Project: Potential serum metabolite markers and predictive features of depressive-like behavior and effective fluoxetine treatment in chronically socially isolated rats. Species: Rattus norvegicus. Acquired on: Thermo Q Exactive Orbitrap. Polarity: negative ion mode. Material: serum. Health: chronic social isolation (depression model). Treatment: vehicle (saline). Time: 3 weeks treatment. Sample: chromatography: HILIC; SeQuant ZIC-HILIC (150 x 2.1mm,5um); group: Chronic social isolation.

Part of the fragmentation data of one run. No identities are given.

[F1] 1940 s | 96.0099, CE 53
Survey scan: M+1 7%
59.3909 (48), 62.2704 (58), 68.0143 (100), 91.7177 (53)

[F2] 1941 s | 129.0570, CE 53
54.4505 (60), 54.5838 (57), 58.6806 (50), 65.2336 (52), 69.8795 (50), 70.5608 (61), 84.9437 (100)

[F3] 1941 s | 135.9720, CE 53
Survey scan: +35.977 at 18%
50.4830 (77), 50.6234 (69), 56.4273 (79), 61.9883 (83), 65.9994 (83), 124.9317 (100)

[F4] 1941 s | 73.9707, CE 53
50.5374 (79), 50.5535 (80), 53.5568 (80), 56.6551 (95), 56.9623 (82), 58.0826 (100), 58.1610 (88), 60.8435 (79), 62.0500 (83), 63.1031 (87), 63.4345 (97), 64.3453 (86), 64.9662 (85), 67.6241 (90), 68.9253 (78), 70.0954 (93), 70.3231 (82), 71.8598 (87)

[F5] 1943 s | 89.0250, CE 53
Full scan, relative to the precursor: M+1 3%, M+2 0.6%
50.6476 (1), 60.7145 (1), 71.0138 (3), 75.8328 (1), 87.0092 (3), 89.0250 (100)

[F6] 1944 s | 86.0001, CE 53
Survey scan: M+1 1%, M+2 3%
53.8292 (18), 56.4534 (15), 56.7180 (17), 61.9916 (18), 78.3082 (22), 86.0003 (100)

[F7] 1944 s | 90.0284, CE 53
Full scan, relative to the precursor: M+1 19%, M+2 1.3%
56.9841 (19), 61.5655 (18), 68.5830 (18), 80.3192 (18), 90.0283 (100)

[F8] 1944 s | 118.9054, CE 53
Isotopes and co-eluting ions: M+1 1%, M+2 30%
64.8382 (81), 66.3280 (88), 91.9770 (100)

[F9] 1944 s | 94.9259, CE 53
75.1499 (85), 91.9728 (100)

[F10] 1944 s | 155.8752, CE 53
51.7802 (58), 52.7619 (51), 57.9756 (100), 68.5885 (58), 72.4439 (55), 125.9270 (59)

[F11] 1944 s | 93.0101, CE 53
52.4564 (36), 54.5223 (32), 65.0641 (33), 77.4000 (39), 93.0102 (100)

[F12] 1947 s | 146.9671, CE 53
61.9883 (100), 79.6864 (2), 91.9743 (3)

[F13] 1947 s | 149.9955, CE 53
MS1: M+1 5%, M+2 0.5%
60.8864 (36), 89.9381 (41), 104.9014 (57), 149.9957 (100)

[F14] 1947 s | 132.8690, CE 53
51.5543 (7), 53.7629 (8), 53.8207 (7), 53.9967 (8), 63.7005 (7), 80.1403 (9), 91.9163 (9), 132.8692 (100)

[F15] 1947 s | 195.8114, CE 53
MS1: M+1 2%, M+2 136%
62.0913 (17), 128.0516 (18), 160.8435 (100), 195.8114 (35)

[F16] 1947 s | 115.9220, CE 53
52.1282 (83), 52.3718 (87), 58.7109 (79), 65.7554 (78), 80.2597 (81), 81.3892 (84), 101.0105 (100), 101.5625 (97), 103.8516 (93)

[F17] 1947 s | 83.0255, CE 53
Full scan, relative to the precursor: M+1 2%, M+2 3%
58.7179 (41), 65.4093 (39), 79.0040 (43), 83.0255 (100)

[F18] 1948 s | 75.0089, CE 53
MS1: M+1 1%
51.3964 (24), 75.0089 (100)

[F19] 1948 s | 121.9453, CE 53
55.2291 (10), 57.8785 (12), 61.9883 (100), 68.5842 (11), 84.4297 (10), 85.7180 (13), 104.6274 (12), 116.5991 (12)

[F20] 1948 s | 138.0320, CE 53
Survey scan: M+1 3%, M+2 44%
64.7456 (84), 73.1490 (87), 100.0277 (100), 128.7175 (84), 135.7096 (84)

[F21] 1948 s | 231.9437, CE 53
61.9884 (100), 131.9405 (73), 166.8147 (69), 178.0206 (86)

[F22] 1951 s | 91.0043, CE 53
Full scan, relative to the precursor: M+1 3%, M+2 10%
59.6322 (100), 69.4689 (100)

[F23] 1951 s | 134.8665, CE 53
113.5122 (14), 113.6915 (15), 134.8667 (100)

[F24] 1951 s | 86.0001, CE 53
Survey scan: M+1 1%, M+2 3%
56.2163 (76), 83.7965 (100)

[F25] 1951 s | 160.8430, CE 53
60.5422 (40), 91.9759 (52), 160.8438 (100)

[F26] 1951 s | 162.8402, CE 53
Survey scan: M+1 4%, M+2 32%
54.0402 (67), 71.9233 (67), 93.9826 (77), 162.8406 (100)

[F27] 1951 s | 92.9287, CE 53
55.9646 (100), 65.0143 (88)

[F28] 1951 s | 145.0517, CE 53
57.7235 (71), 65.8400 (80), 68.2228 (85), 94.5947 (90), 97.3493 (88), 121.6193 (100), 138.8235 (92)

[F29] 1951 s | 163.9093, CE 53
56.4795 (44), 63.0845 (46), 66.0098 (100), 148.0149 (59)

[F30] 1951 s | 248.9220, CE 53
52.0379 (53), 70.0797 (50), 91.9746 (100), 148.0553 (57)

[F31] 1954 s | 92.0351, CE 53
56.3928 (39), 63.0643 (37), 65.4169 (38), 73.7982 (33), 84.4053 (33), 92.0355 (100)

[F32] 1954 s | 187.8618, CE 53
61.9884 (97), 62.7450 (70), 65.2891 (75), 69.6661 (73), 69.9186 (79), 159.8786 (100)

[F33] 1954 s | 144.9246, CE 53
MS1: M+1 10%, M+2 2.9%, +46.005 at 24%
56.0396 (82), 67.6250 (95), 68.3316 (87), 74.5276 (100), 75.1869 (100), 91.6455 (94)

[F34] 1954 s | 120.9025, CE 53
50.8982 (66), 107.3264 (100), 107.8477 (92), 113.1308 (99)

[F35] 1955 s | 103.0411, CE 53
50.3530 (93), 52.8809 (100)

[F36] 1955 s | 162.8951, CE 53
61.9884 (100), 86.0262 (73), 118.9937 (69)

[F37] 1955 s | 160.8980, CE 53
63.4566 (85), 65.3743 (80), 67.9591 (83), 138.9552 (100), 152.5726 (94)

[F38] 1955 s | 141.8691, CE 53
52.4232 (70), 57.7539 (78), 62.2205 (65), 73.6913 (77), 91.3813 (100), 94.6994 (85), 137.4314 (87)

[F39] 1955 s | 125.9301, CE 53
51.0626 (72), 53.3138 (66), 84.7949 (75), 107.9031 (80), 118.9526 (100)

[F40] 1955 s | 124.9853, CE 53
51.2415 (74), 61.9883 (100), 92.2159 (87), 111.0733 (83), 121.1770 (87)

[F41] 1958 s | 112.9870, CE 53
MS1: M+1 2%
50.8680 (11), 62.2065 (11), 67.5231 (18), 68.9957 (100)

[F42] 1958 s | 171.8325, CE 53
51.1561 (45), 52.0267 (50), 72.2048 (55), 134.8670 (66), 136.8640 (100)

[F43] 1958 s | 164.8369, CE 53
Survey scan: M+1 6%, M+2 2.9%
55.9891 (59), 60.9990 (75), 91.9739 (100), 161.1879 (71)

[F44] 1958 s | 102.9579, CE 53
52.1378 (79), 55.5868 (81), 57.6168 (81), 78.3378 (100), 95.3295 (99)

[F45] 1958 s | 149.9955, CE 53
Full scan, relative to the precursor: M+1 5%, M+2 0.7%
56.1240 (93), 60.5814 (69), 72.2675 (82), 77.0970 (77), 117.4748 (80), 146.7469 (100)

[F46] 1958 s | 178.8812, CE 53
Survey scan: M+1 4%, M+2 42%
57.9755 (99), 78.0399 (64), 91.9748 (100), 107.0344 (75)

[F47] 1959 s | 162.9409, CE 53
61.9885 (90), 90.0051 (100), 111.9681 (91)

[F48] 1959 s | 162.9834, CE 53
60.0888 (99), 61.9881 (94), 137.1008 (100)

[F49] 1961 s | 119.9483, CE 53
50.7510 (5), 51.6163 (5), 52.8706 (6), 61.9882 (100), 88.0230 (7), 97.5740 (6), 105.4431 (8)

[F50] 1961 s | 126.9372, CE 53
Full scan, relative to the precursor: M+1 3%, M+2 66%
81.1175 (38), 82.9467 (100), 95.1164 (43)

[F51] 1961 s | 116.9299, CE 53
63.8643 (13), 70.8716 (15), 75.1929 (15), 75.6559 (15), 76.5171 (16), 99.9269 (77), 102.7857 (16), 116.9300 (100)

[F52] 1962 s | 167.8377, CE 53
57.2504 (30), 76.0757 (29), 86.4643 (33), 91.9747 (43), 115.5353 (36), 116.2323 (33), 132.8691 (100), 160.7796 (31)

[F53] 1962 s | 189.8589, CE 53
61.9882 (99), 64.4154 (73), 78.7949 (100), 104.4698 (92), 175.1627 (100)

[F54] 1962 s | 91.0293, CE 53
55.6903 (70), 60.5608 (70), 63.1192 (71), 67.7010 (90), 70.8330 (88), 85.3648 (100), 88.7161 (75)

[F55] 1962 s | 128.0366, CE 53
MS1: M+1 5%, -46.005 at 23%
56.4026 (73), 59.3276 (62), 60.1508 (62), 117.7265 (72), 128.0363 (100)

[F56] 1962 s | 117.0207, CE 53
57.2871 (16), 68.8359 (19), 73.0297 (40), 99.9267 (100)

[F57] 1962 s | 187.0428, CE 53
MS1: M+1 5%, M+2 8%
83.1024 (36), 91.9765 (38), 115.0224 (100), 187.0420 (39)

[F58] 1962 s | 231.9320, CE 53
52.1587 (91), 61.9883 (91), 73.2471 (96), 74.9336 (97), 80.0406 (88), 92.5651 (96), 132.4242 (100), 185.4151 (91)

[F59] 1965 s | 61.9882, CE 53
61.9883 (100)

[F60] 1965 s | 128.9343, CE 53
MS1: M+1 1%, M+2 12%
54.5103 (66), 54.7013 (80), 68.4522 (76), 80.3340 (89), 84.8822 (87), 84.9439 (100)
